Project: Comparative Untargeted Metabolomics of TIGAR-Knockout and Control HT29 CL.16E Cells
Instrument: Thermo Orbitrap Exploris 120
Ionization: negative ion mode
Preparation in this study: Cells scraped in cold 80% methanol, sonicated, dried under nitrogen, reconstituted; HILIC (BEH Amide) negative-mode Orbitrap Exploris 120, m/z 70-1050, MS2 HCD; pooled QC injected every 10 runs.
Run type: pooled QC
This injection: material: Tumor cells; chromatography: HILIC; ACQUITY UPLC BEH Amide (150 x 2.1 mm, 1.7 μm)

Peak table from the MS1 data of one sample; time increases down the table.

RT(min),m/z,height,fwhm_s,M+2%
2.57,221.8006,7.7e4,6,-
2.57,167.8368,6.7e5,34,-
2.57,171.8315,4.7e5,21,-
2.57,158.8710,4.5e5,8,-
2.57,160.8684,4.5e5,8,-
2.57,162.8660,1.7e5,8,-
2.57,173.8288,1.2e5,15,-
2.57,151.9030,7.5e4,6,-
2.58,195.0082,3.8e5,6,-
2.58,151.0402,1.9e5,19,-
2.58,223.7983,1.1e5,6,-
2.59,248.5817,8.7e4,10,-
2.60,160.0375,1.1e5,2,-
2.63,391.0697,2.2e5,10,39
2.64,358.1865,1.3e5,26,-
2.65,165.9816,1.6e5,12,-
2.65,241.0722,1.2e5,10,-
2.66,299.0264,7.0e4,8,-
2.68,195.9762,2.8e5,95,-
2.69,160.0374,8.2e4,1,-
2.70,343.0515,2.1e5,7,-
2.70,345.0479,7.4e4,8,-
2.70,193.9791,2.1e5,97,-
2.70,215.0327,6.9e4,32,-
2.71,150.0278,1.1e5,18,-
2.71,263.0439,9.5e4,6,-
2.71,164.0353,8.3e4,26,-
2.72,275.1038,2.2e5,26,-
2.72,304.1127,1.2e5,2,-
2.72,273.1279,5.6e5,33,-
2.73,160.0375,9.9e4,3,-
2.74,167.0350,9.0e4,15,-
2.75,261.1067,1.9e5,4,-
2.75,227.1190,1.3e5,4,-
2.76,356.0770,1.4e5,8,-
2.77,160.0375,1.2e5,1,-
2.78,274.1315,8.3e4,31,-
2.79,242.0799,1.5e5,7,-
2.80,294.0733,2.0e5,5,-
2.81,260.0348,1.1e5,28,-
